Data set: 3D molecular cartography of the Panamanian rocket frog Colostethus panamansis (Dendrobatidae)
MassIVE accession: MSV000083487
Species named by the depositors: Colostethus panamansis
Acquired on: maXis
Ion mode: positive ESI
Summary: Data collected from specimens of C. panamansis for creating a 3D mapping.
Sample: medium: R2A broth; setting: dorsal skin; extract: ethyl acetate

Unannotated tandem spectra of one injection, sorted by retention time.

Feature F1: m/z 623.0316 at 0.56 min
[269.9373]=42
[287.9471]=41
[289.9433]=80
[290.9270]=45
[291.9374]=43
[309.9513]=39
[329.9592]=46
[331.9539]=121
[333.9493]=40
[351.9608]=92
[353.9566]=40
[373.9636]=38
[393.9718]=234
[413.9764]=147
[415.9729]=150
[455.9872]=217
[457.9825]=57
[475.9947]=244
[477.9907]=383
[478.9879]=44
[540.0062]=952
[541.0085]=121
[558.0161]=307
[559.0182]=42
[623.0318]=1000

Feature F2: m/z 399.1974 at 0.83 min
[100.0964]=62
[111.0906]=61
[115.0646]=56
[152.0713]=99
[158.0777]=226
[159.0835]=68
[170.0794]=106
[172.0984]=91
[174.0769]=205
[176.0915]=1000
[188.0927]=676
[189.0943]=199
[190.1053]=75
[194.0971]=75
[202.1039]=197
[204.0809]=70
[206.1029]=196
[219.1320]=93
[220.1191]=112
[229.1138]=64
[231.1328]=101
[237.1366]=76
[243.1301]=110
[249.1399]=66
[261.1481]=169
[320.1330]=66
[327.1548]=221
[338.1489]=72
[345.1577]=76
[363.1824]=134
[364.1738]=59
[365.1833]=58
[381.1881]=321
[381.6814]=55
[382.1884]=73
[399.1934]=720

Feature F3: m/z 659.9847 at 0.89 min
[106.9549]=93
[114.8931]=91
[122.9245]=580
[158.9592]=203
[174.9354]=116
[180.8923]=123
[190.9124]=393
[192.0783]=84
[192.9118]=93
[206.8913]=100
[207.0464]=209
[208.8736]=85
[224.0214]=91
[226.9522]=256
[242.8814]=93
[242.9262]=1000
[248.8834]=297
[258.8997]=596
[259.8873]=94
[274.8772]=220
[276.8678]=97
[316.8649]=87
[326.8925]=140
[334.0218]=81
[343.0273]=132
[361.3151]=87
[369.0374]=158
[369.1011]=139
[378.9012]=188
[385.8543]=135
[394.8703]=105
[416.8109]=89
[425.0078]=81
[436.8640]=87
[452.8302]=87
[457.2367]=116

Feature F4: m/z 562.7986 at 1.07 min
[106.9495]=92
[122.9241]=1000
[124.9228]=120
[174.9400]=46
[190.9113]=348
[191.0768]=115
[196.8696]=71
[206.8856]=248
[207.0496]=153
[208.9725]=54
[212.8409]=100
[223.0237]=120
[226.9541]=53
[233.0872]=40
[242.9253]=76
[249.0650]=39
[258.8991]=253
[260.8965]=39
[262.1178]=43
[274.8737]=264
[275.0033]=57
[275.8779]=46
[276.8749]=58
[279.0724]=106
[320.1339]=43
[334.0291]=40
[338.1487]=47
[358.0794]=103
[368.1544]=40
[369.1039]=55
[381.1465]=54
[385.0712]=67
[424.1211]=108
[426.1291]=75
[489.2170]=38
[515.1836]=75

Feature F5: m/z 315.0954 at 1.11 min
[98.0981]=236
[112.0391]=130
[112.0869]=83
[126.0715]=165
[127.0632]=94
[133.0875]=86
[137.0669]=97
[138.0556]=114
[138.0797]=115
[144.0743]=90
[156.0723]=83
[158.0848]=90
[161.0702]=101
[164.0796]=94
[167.1225]=103
[170.0905]=89
[173.1380]=99
[176.0904]=127
[181.1019]=141
[194.1122]=93
[195.1119]=166
[196.1039]=145
[197.1223]=82
[217.1029]=81
[219.0558]=87
[222.0987]=127
[227.1114]=94
[234.0955]=97
[246.1330]=268
[248.0616]=136
[269.1591]=93
[270.0929]=99
[272.1507]=97
[278.1188]=118
[296.1324]=208
[315.0974]=1000

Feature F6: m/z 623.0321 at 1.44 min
[287.9486]=36
[289.9423]=64
[290.9271]=39
[331.9544]=95
[351.9606]=79
[393.9708]=205
[395.9656]=47
[413.9766]=114
[415.9713]=103
[455.9868]=155
[457.9827]=52
[475.9944]=192
[477.9886]=302
[478.9885]=38
[540.0058]=810
[541.0073]=99
[558.0173]=285
[559.0139]=37
[623.0312]=1000

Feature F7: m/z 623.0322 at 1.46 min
[125.9924]=36
[274.9343]=39
[289.9453]=39
[290.9255]=36
[331.9558]=116
[333.9458]=35
[351.9602]=101
[393.9712]=189
[395.9638]=42
[413.9766]=131
[415.9707]=119
[455.9876]=168
[457.9849]=62
[475.9941]=229
[477.9886]=382
[478.9887]=48
[540.0063]=855
[541.0077]=102
[558.0170]=272
[623.0322]=1000

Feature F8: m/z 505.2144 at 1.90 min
[99.0538]=68
[108.0431]=70
[127.0875]=79
[130.0856]=102
[138.0515]=112
[155.0804]=194
[156.0669]=202
[166.0505]=93
[174.0773]=190
[187.0694]=66
[189.0878]=402
[205.0970]=973
[206.0991]=181
[216.1312]=95
[233.0943]=340
[234.0938]=89
[235.1070]=623
[242.1129]=62
[253.1179]=1000
[254.1225]=143
[255.1340]=74
[262.1277]=91
[263.1058]=179
[271.1288]=108
[280.1353]=77
[281.1122]=185
[286.1428]=282
[324.1946]=83
[343.1570]=134
[421.1713]=697
[422.1739]=202
[423.1879]=88
[433.1700]=64
[451.1881]=315
[452.1810]=125
[469.1924]=148

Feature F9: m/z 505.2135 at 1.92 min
[127.0841]=84
[129.1008]=73
[138.0548]=93
[155.0805]=120
[156.0646]=112
[166.0517]=44
[174.0756]=83
[184.0640]=46
[187.0717]=54
[189.0880]=161
[190.0890]=53
[201.0890]=45
[205.0960]=1000
[206.1023]=90
[233.0902]=270
[235.1083]=383
[236.1072]=125
[245.1144]=57
[253.1185]=677
[254.1227]=157
[262.1287]=91
[263.1032]=176
[271.1221]=52
[281.1099]=107
[286.1404]=217
[299.1324]=57
[326.1263]=65
[343.1584]=56
[354.2040]=51
[421.1722]=360
[422.1741]=61
[433.1631]=71
[451.1827]=197
[452.1876]=62
[469.1957]=99
[470.1913]=45

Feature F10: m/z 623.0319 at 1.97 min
[125.9921]=49
[204.9734]=35
[269.9368]=59
[287.9494]=37
[289.9445]=87
[290.9276]=40
[329.9557]=54
[331.9536]=128
[333.9492]=56
[351.9593]=104
[353.9580]=75
[373.9655]=59
[393.9704]=252
[395.9672]=60
[413.9770]=135
[415.9736]=136
[455.9875]=224
[457.9829]=66
[475.9921]=244
[477.9887]=359
[478.9851]=50
[540.0050]=886
[541.0088]=130
[558.0162]=312
[559.0171]=35
[623.0311]=1000

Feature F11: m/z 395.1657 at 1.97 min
[102.0564]=46
[114.0922]=50
[138.0603]=41
[150.0906]=515
[151.0956]=60
[154.0864]=57
[156.0624]=78
[156.1026]=45
[161.0670]=56
[164.1076]=35
[171.0774]=40
[180.1017]=112
[182.1184]=122
[198.1110]=203
[199.1140]=40
[201.0874]=57
[202.0698]=93
[212.0555]=138
[216.1219]=660
[217.1270]=111
[221.1069]=63
[233.1080]=147
[242.0696]=42
[249.0931]=44
[260.0768]=94
[278.0870]=65
[293.1147]=78
[311.1239]=1000
[312.1249]=96
[313.1076]=65
[323.1185]=40
[341.1299]=142
[342.1395]=39
[359.1424]=300
[360.1503]=44
[377.1605]=110

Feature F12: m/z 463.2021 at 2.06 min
[102.0571]=112
[126.0570]=102
[127.0830]=216
[129.1008]=159
[138.0529]=162
[141.1051]=106
[157.0639]=121
[159.0731]=112
[169.0950]=173
[174.0754]=93
[184.0670]=135
[187.0681]=96
[195.0795]=102
[196.0640]=111
[205.0965]=1000
[206.0969]=185
[208.1014]=129
[213.0838]=220
[217.0793]=121
[219.1185]=100
[231.0960]=103
[233.0958]=411
[235.1087]=338
[236.1026]=220
[244.1308]=250
[245.0714]=101
[253.1172]=589
[263.1042]=178
[264.0978]=115
[301.1526]=135
[304.1304]=304
[345.1952]=98
[379.1609]=999
[380.1637]=180
[409.1759]=392
[427.1890]=100

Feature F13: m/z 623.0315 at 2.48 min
[125.9919]=33
[269.9363]=40
[287.9473]=39
[289.9445]=55
[290.9262]=43
[291.9413]=43
[329.9605]=36
[331.9535]=126
[351.9624]=71
[352.9442]=42
[353.9563]=60
[373.9638]=47
[391.9727]=38
[393.9692]=215
[395.9665]=55
[413.9760]=141
[415.9726]=139
[455.9874]=192
[457.9839]=60
[475.9938]=211
[477.9898]=342
[478.9928]=49
[540.0056]=876
[541.0077]=105
[558.0175]=266
[559.0181]=37
[623.0324]=1000

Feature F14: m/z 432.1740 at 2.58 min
[122.0596]=36
[127.0868]=54
[141.1008]=60
[145.0631]=196
[171.0748]=32
[173.0555]=337
[175.1193]=30
[179.1264]=36
[181.0945]=30
[186.1236]=35
[188.0830]=39
[189.0869]=1000
[190.0868]=63
[215.1367]=35
[218.0949]=31
[230.1380]=33
[231.0965]=88
[236.1010]=45
[238.1132]=34
[244.1021]=45
[256.1174]=32
[260.1234]=46
[264.0971]=49
[267.1435]=33
[286.1458]=45
[287.1458]=33
[297.1145]=34
[302.1409]=35
[328.1518]=35
[335.1483]=30
[347.1767]=33
[387.2029]=60
[395.1845]=29
[412.1744]=36
[416.2050]=31
[432.1743]=41

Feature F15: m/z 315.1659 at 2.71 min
[102.0524]=99
[127.0890]=410
[128.0613]=77
[130.0950]=122
[141.0968]=113
[142.0862]=352
[143.1176]=121
[144.0825]=81
[149.0584]=111
[151.0677]=90
[155.0848]=327
[156.0841]=134
[158.0894]=166
[159.0746]=90
[166.0820]=80
[169.0619]=83
[169.0988]=96
[171.0820]=77
[171.1375]=76
[175.1205]=211
[185.1581]=78
[187.1086]=1000
[188.1579]=84
[189.1270]=78
[192.0955]=94
[195.1100]=97
[225.1373]=92
[226.1179]=115
[244.1279]=309
[252.1360]=100
[255.1522]=92
[258.1430]=95
[259.1375]=87
[266.2033]=80
[270.1406]=86
[295.1642]=136

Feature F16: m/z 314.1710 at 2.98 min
[98.0631]=74
[110.0699]=57
[113.0717]=58
[126.0552]=63
[129.1074]=113
[130.0479]=87
[136.0712]=137
[138.0682]=69
[139.0468]=69
[141.0551]=71
[145.0507]=91
[148.0742]=64
[149.0548]=191
[149.0798]=97
[158.1004]=78
[171.1040]=69
[176.1138]=64
[179.0744]=62
[179.1212]=70
[188.1128]=84
[194.1232]=67
[195.1170]=71
[206.1133]=99
[210.0738]=60
[217.1174]=1000
[218.1262]=99
[224.1000]=110
[225.1189]=116
[233.8771]=62
[248.1055]=59
[263.1440]=59
[266.1484]=60
[271.1274]=60
[276.0836]=81
[278.9908]=64
[314.1676]=115

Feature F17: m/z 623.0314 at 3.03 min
[269.9359]=38
[287.9455]=36
[289.9442]=58
[331.9542]=104
[351.9613]=85
[373.9649]=37
[393.9714]=196
[395.9671]=43
[413.9755]=127
[415.9737]=116
[455.9850]=166
[457.9818]=56
[475.9913]=214
[477.9893]=321
[478.9880]=43
[540.0058]=900
[541.0070]=132
[558.0151]=286
[623.0317]=1000

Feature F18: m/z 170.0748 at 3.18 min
[97.0725]=27
[106.0542]=39
[111.0084]=29
[116.0680]=30
[122.0669]=27
[123.0790]=1000
[124.0818]=136
[125.0674]=41
[139.1241]=40
[143.0812]=29
[152.0748]=31
[170.0732]=133

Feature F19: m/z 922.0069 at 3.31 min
[98.9842]=12
[136.9410]=27
[187.1095]=15
[196.9602]=12
[218.9495]=22
[239.0664]=12
[315.0598]=12
[332.8855]=57
[333.1001]=11
[334.1734]=12
[335.1718]=29
[350.8949]=82
[392.9089]=12
[396.6786]=14
[414.2057]=16
[430.8646]=212
[432.8644]=14
[448.8630]=15
[454.7216]=14
[480.2010]=15
[500.6064]=12
[528.8337]=41
[529.2183]=17
[534.2772]=14
[565.9728]=12
[570.7344]=12
[579.7245]=12
[624.7714]=12
[647.3405]=13
[657.3015]=13
[673.2667]=11
[770.0105]=18
[789.9769]=34
[791.0013]=17
[907.5201]=14
[922.0106]=1000

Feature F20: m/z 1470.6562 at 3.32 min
[98.9858]=20
[187.1137]=21
[189.1234]=71
[196.9619]=618
[197.9708]=46
[231.0874]=23
[274.1037]=21
[285.0455]=58
[294.1665]=22
[294.9401]=912
[295.9362]=21
[311.1138]=41
[357.1742]=22
[383.0256]=54
[388.2064]=21
[392.9147]=1000
[393.9388]=40
[490.8939]=885
[491.8849]=33
[492.9004]=33
[512.8759]=23
[584.1658]=23
[588.8714]=569
[590.8864]=28
[591.7804]=22
[605.9052]=27
[686.8427]=413
[689.0883]=30
[741.0529]=29
[784.8215]=97
[882.8187]=109
[980.7847]=46
[997.8295]=28
[1078.7500]=54
[1176.7787]=27
[1274.7750]=20

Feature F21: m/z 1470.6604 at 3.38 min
[98.0354]=17
[98.9835]=77
[189.1160]=33
[196.9617]=521
[205.0781]=15
[245.0783]=17
[247.0725]=16
[279.0428]=16
[280.0540]=20
[294.9379]=556
[343.0557]=17
[388.1936]=14
[392.9150]=1000
[393.9258]=25
[394.9198]=26
[490.7535]=16
[490.8927]=658
[492.8947]=49
[496.2227]=18
[546.9948]=20
[586.5562]=15
[588.8709]=455
[589.8651]=28
[590.8760]=23
[686.8472]=347
[688.8504]=20
[784.8204]=168
[788.8104]=15
[834.2123]=16
[882.8016]=131
[884.8099]=20
[899.8088]=15
[980.7748]=34
[982.8454]=15
[1078.7571]=22
[1176.7097]=17

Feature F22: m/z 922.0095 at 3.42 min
[120.9652]=22
[196.9670]=17
[218.9430]=29
[234.9209]=36
[239.1003]=25
[242.1350]=15
[323.2840]=23
[338.8885]=20
[350.8980]=78
[356.1503]=16
[368.9134]=25
[381.1806]=16
[383.1790]=16
[385.6754]=23
[414.9041]=32
[430.2657]=16
[430.8620]=187
[432.1443]=23
[432.2217]=22
[434.8714]=18
[435.1869]=18
[436.1964]=23
[448.8650]=20
[471.2056]=16
[478.2746]=20
[528.8232]=19
[536.2745]=29
[573.2578]=18
[592.1777]=16
[621.2086]=16
[624.2923]=16
[629.3391]=17
[658.2458]=17
[790.1593]=21
[816.6516]=18
[922.0112]=1000

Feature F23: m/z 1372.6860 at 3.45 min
[98.9835]=55
[196.9594]=495
[206.1201]=28
[217.0860]=29
[245.0716]=56
[251.0155]=46
[288.2138]=26
[294.8002]=27
[294.9381]=751
[343.0455]=97
[348.9966]=31
[392.8695]=28
[392.9147]=1000
[394.9276]=36
[409.9480]=28
[414.8943]=26
[441.0393]=44
[442.0275]=34
[443.1365]=28
[446.9782]=42
[490.1771]=28
[490.8942]=846
[492.9083]=62
[503.1907]=26
[541.2507]=32
[588.8702]=490
[636.9850]=76
[660.9767]=30
[686.8558]=236
[688.8727]=30
[779.9038]=33
[780.2803]=30
[784.8237]=93
[786.8112]=26
[832.9424]=27
[882.8027]=63

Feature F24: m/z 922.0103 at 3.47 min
[98.9855]=13
[136.9492]=14
[196.9726]=28
[233.1099]=13
[239.1016]=13
[240.1132]=16
[302.1725]=15
[332.8983]=32
[338.8434]=14
[343.0641]=13
[350.8953]=128
[351.6562]=15
[382.1447]=14
[409.7181]=19
[416.8725]=18
[430.2207]=15
[430.8627]=142
[431.0688]=25
[432.2814]=16
[432.7076]=12
[432.8712]=20
[433.1815]=19
[434.2178]=25
[454.8530]=15
[528.8364]=54
[531.2609]=13
[552.2829]=13
[626.1591]=16
[680.7908]=17
[768.3162]=18
[788.7165]=15
[922.0099]=1000

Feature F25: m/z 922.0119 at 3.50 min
[136.9408]=32
[196.9483]=22
[234.9206]=45
[239.1092]=14
[240.9150]=14
[331.1837]=22
[332.8955]=39
[333.0801]=14
[335.0600]=19
[337.6643]=17
[350.8940]=68
[357.1880]=17
[357.6703]=14
[360.6567]=14
[368.8897]=22
[368.9662]=17
[379.6895]=20
[382.6852]=16
[384.1747]=18
[413.1190]=21
[429.2059]=14
[430.7706]=16
[430.8598]=188
[431.1898]=15
[432.8672]=20
[435.7299]=17
[448.8919]=17
[479.9601]=15
[502.2534]=19
[528.8367]=19
[678.0717]=15
[678.9664]=21
[789.9791]=24
[791.0148]=17
[791.9874]=20
[922.0129]=1000

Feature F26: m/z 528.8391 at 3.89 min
[116.0753]=58
[127.0393]=62
[136.9392]=85
[155.0858]=100
[172.9547]=91
[181.0954]=55
[184.1040]=56
[187.1082]=62
[188.0858]=65
[189.0856]=69
[216.1451]=64
[234.9032]=168
[239.1579]=57
[250.0938]=57
[252.9234]=432
[261.1318]=81
[270.9286]=1000
[288.9619]=71
[307.1273]=67
[314.1170]=64
[315.1090]=65
[325.1471]=113
[332.8833]=168
[350.8967]=774
[357.0728]=63
[363.1208]=66
[369.1883]=62
[369.6647]=58
[415.1934]=89
[430.1750]=58
[430.8516]=62
[433.1963]=62
[460.7171]=65
[472.1971]=65
[511.2408]=56
[525.2729]=57

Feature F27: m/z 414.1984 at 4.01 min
[120.9668]=223
[122.0607]=47
[127.0870]=174
[130.0496]=49
[136.9346]=46
[141.1022]=292
[142.1065]=61
[143.0814]=285
[147.0777]=122
[155.0812]=497
[156.0830]=80
[169.0951]=215
[171.0763]=461
[172.0780]=78
[183.0673]=75
[187.0813]=77
[187.1083]=60
[207.1207]=58
[208.1016]=58
[218.9426]=54
[226.1183]=361
[227.1189]=130
[244.1295]=1000
[245.1282]=170
[246.1554]=46
[268.1300]=199
[274.9772]=46
[301.1517]=330
[311.1719]=148
[314.0907]=57
[318.8929]=65
[339.1656]=150
[340.1615]=45
[373.6828]=49
[396.1965]=49
[414.1984]=330

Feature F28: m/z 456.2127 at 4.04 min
[127.0838]=128
[128.0893]=95
[129.1067]=84
[136.0766]=265
[143.0764]=106
[158.0907]=102
[171.0766]=450
[175.1167]=91
[183.0730]=84
[189.0868]=593
[195.0739]=95
[213.0946]=93
[241.0870]=110
[245.1296]=861
[246.1356]=107
[247.1401]=226
[258.1077]=117
[268.1235]=82
[273.1174]=327
[274.1251]=161
[275.1370]=418
[276.1400]=95
[286.1413]=1000
[287.1464]=130
[334.1743]=100
[363.1722]=82
[370.1794]=656
[371.1803]=190
[372.1795]=88
[382.1708]=147
[389.1920]=81
[400.1846]=221
[418.1911]=114
[454.1938]=86
[454.2224]=102
[456.2075]=205

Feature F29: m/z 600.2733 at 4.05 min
[112.0880]=33
[129.1018]=50
[131.0578]=40
[147.0750]=48
[148.0770]=36
[159.0769]=57
[180.0665]=36
[187.0692]=95
[189.0842]=49
[207.0936]=33
[233.0948]=48
[236.1166]=43
[240.1484]=72
[241.0812]=44
[266.1208]=37
[268.1357]=55
[269.1579]=39
[270.1107]=36
[276.1315]=65
[281.1585]=38
[353.1650]=42
[355.1454]=49
[390.2541]=46
[400.1960]=37
[409.1924]=72
[426.2101]=39
[437.1854]=54
[454.2102]=88
[460.4995]=52
[472.2204]=106
[473.2233]=51
[501.2484]=33
[505.7393]=35
[548.2343]=34
[566.2141]=35
[600.2744]=1000

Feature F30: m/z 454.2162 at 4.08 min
[136.0757]=186
[143.0829]=61
[144.0832]=61
[146.0640]=77
[148.0759]=62
[150.0906]=73
[171.0743]=233
[174.0937]=73
[182.0916]=64
[189.0871]=235
[190.0894]=71
[191.0762]=58
[191.1193]=87
[238.1210]=67
[245.1270]=802
[246.1275]=221
[273.1257]=636
[275.1355]=530
[276.1406]=149
[286.1380]=190
[292.1654]=104
[301.1357]=54
[304.1711]=66
[334.1736]=56
[353.1639]=71
[370.1761]=1000
[371.1825]=363
[372.1943]=94
[382.1780]=149
[400.1908]=337
[401.2020]=61
[418.2015]=129
[418.2379]=76
[419.1886]=56
[436.2116]=127
[454.2133]=134

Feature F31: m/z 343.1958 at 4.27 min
[98.9839]=1000
[107.0504]=65
[110.0649]=69
[116.9931]=92
[121.0915]=57
[123.0450]=107
[130.0548]=62
[132.0649]=55
[147.0480]=55
[147.0760]=89
[148.0763]=193
[154.0831]=58
[160.0713]=87
[165.0575]=84
[169.1327]=112
[171.0827]=55
[173.0217]=370
[181.0975]=64
[183.1528]=70
[194.0796]=110
[197.0951]=58
[221.1186]=58
[224.1215]=59
[228.0976]=60
[228.9793]=75
[230.0889]=58
[244.1283]=237
[245.1318]=193
[266.8983]=71
[280.1241]=162
[281.1664]=57
[296.0096]=57
[303.1745]=64
[308.9169]=61
[316.1608]=59
[326.1194]=107

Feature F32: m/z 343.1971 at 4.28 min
[98.9853]=1000
[110.0691]=51
[116.9924]=46
[117.0662]=58
[121.0673]=49
[130.0500]=54
[131.0549]=53
[136.0811]=47
[136.9366]=50
[144.0662]=71
[147.0756]=241
[148.0598]=77
[148.0783]=118
[158.0910]=57
[169.1335]=89
[172.9505]=45
[173.0172]=238
[181.0627]=55
[191.0050]=55
[194.0764]=85
[197.1310]=68
[211.1206]=61
[227.1007]=127
[244.1281]=258
[245.1343]=91
[246.9570]=45
[246.9995]=62
[250.8869]=57
[255.1334]=121
[280.1187]=150
[281.1260]=54
[285.9010]=68
[314.1265]=44
[326.1231]=56
[331.0434]=57
[333.1578]=71

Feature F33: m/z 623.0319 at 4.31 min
[269.9380]=39
[287.9470]=45
[289.9427]=70
[290.9271]=42
[291.9387]=43
[331.9544]=133
[349.9656]=39
[351.9595]=90
[353.9547]=44
[373.9640]=43
[393.9708]=236
[395.9681]=49
[413.9771]=133
[415.9722]=130
[455.9880]=198
[457.9836]=69
[475.9927]=237
[477.9892]=396
[478.9862]=47
[540.0056]=984
[541.0076]=126
[558.0164]=333
[559.0211]=38
[623.0323]=1000

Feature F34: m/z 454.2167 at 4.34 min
[110.0739]=60
[127.0398]=81
[129.1065]=56
[136.0752]=230
[143.0827]=89
[157.0967]=60
[169.0989]=55
[170.0861]=84
[175.0610]=54
[185.0935]=181
[189.0862]=85
[199.1074]=54
[208.0540]=54
[220.0573]=58
[229.1296]=65
[238.0695]=63
[245.0842]=57
[245.1298]=705
[246.1340]=73
[247.1406]=115
[256.0791]=56
[273.1223]=421
[275.1384]=344
[277.1165]=100
[286.1371]=155
[290.1458]=56
[370.1752]=1000
[371.1832]=176
[372.1834]=65
[382.1699]=63
[400.1932]=222
[401.1950]=107
[402.1930]=67
[418.1906]=110
[436.2056]=135
[454.2231]=158

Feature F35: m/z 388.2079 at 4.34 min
[125.0733]=142
[130.0490]=60
[132.1041]=125
[136.1135]=39
[141.1048]=40
[145.0545]=65
[157.1058]=38
[169.9024]=39
[173.1292]=160
[179.1170]=766
[180.1210]=191
[187.0721]=38
[187.1095]=97
[191.1152]=43
[201.1225]=58
[207.1125]=493
[208.1109]=52
[209.1273]=606
[211.1180]=42
[214.0439]=42
[218.1759]=48
[219.1327]=239
[224.1170]=43
[227.1303]=44
[227.1663]=61
[229.1237]=76
[239.1179]=44
[267.1398]=38
[269.1517]=38
[276.1026]=39
[304.1665]=1000
[305.1685]=251
[317.1756]=38
[334.1727]=133
[352.1873]=121
[370.1919]=66

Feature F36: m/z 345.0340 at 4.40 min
[98.9841]=1000
[101.0585]=27
[112.0826]=24
[116.9926]=35
[128.0702]=23
[129.1028]=40
[130.0491]=34
[130.1034]=19
[139.0842]=28
[140.1154]=22
[147.0699]=38
[148.0708]=49
[152.0895]=20
[163.0827]=53
[165.0541]=49
[166.0506]=20
[169.1340]=49
[173.0212]=120
[174.0622]=21
[185.0968]=20
[211.1081]=29
[212.1118]=25
[217.0797]=29
[220.0853]=20
[225.1197]=24
[227.1008]=24
[230.1392]=20
[244.1264]=141
[246.0117]=25
[246.9870]=43
[251.1438]=21
[264.1013]=26
[280.1131]=25
[308.1114]=20
[308.7439]=20
[327.1613]=23

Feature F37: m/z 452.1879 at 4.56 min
[124.0747]=90
[126.0912]=104
[130.0502]=299
[132.1036]=103
[142.0515]=193
[144.0671]=103
[161.0900]=104
[164.0662]=123
[168.1098]=91
[170.0816]=425
[176.0738]=85
[194.0803]=175
[208.0597]=1000
[209.0628]=361
[210.0769]=105
[226.0681]=123
[226.1188]=109
[227.1056]=524
[228.0864]=130
[228.1252]=87
[228.9727]=87
[229.1191]=353
[238.0694]=528
[239.0822]=126
[240.0698]=107
[245.1289]=241
[256.0818]=386
[265.1378]=93
[273.1081]=362
[293.1118]=111
[295.1376]=82
[331.1528]=179
[368.1440]=212
[369.1357]=94
[370.1816]=163
[416.1537]=96

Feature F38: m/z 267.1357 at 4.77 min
[101.0161]=55
[103.0538]=100
[110.0688]=101
[110.1293]=57
[116.0668]=38
[117.0290]=60
[117.0852]=42
[118.0693]=57
[120.0813]=1000
[121.0827]=117
[123.0656]=36
[124.0424]=47
[128.0893]=37
[130.0857]=40
[134.0602]=51
[136.0603]=294
[137.0658]=42
[144.0098]=43
[152.0701]=63
[153.0693]=42
[154.0385]=44
[158.0647]=39
[163.0956]=44
[167.0827]=42
[170.0942]=52
[174.0687]=34
[191.1110]=41
[192.1879]=35
[203.0895]=41
[204.1105]=44
[206.0790]=53
[207.1147]=44
[209.0408]=40
[222.0513]=41
[225.1275]=41
[225.9902]=52

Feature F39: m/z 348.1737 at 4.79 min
[100.0791]=53
[128.1070]=59
[136.1125]=44
[144.0653]=38
[153.0418]=40
[154.0496]=67
[164.1069]=339
[173.1288]=52
[184.0584]=61
[187.1439]=47
[189.1243]=172
[193.0379]=37
[194.1169]=38
[196.1289]=83
[202.0678]=88
[212.1283]=196
[219.1395]=41
[220.0798]=78
[230.0800]=41
[230.1371]=308
[235.0889]=38
[241.1107]=40
[249.1326]=55
[251.1504]=51
[255.1381]=44
[267.1350]=1000
[268.1338]=43
[269.1478]=44
[279.1372]=89
[297.1447]=282
[298.1460]=39
[298.8146]=53
[313.1016]=38
[315.1532]=415
[332.1240]=38
[333.1673]=186

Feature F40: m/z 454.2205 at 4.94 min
[110.9719]=67
[131.0844]=57
[136.0616]=425
[164.1063]=62
[169.1043]=78
[183.1461]=62
[189.0867]=88
[189.1231]=67
[191.0771]=72
[208.0616]=196
[229.1294]=142
[230.1173]=84
[230.1332]=89
[245.1274]=410
[246.1278]=62
[247.0807]=65
[247.1389]=64
[257.1300]=120
[263.1318]=57
[268.1000]=209
[272.0947]=65
[273.1217]=272
[275.1382]=402
[276.1483]=63
[286.1387]=103
[292.1625]=79
[304.1657]=1000
[305.1736]=215
[340.1682]=61
[370.1790]=646
[371.1801]=115
[382.1684]=82
[400.1853]=191
[401.1828]=64
[409.1961]=72
[454.2240]=178
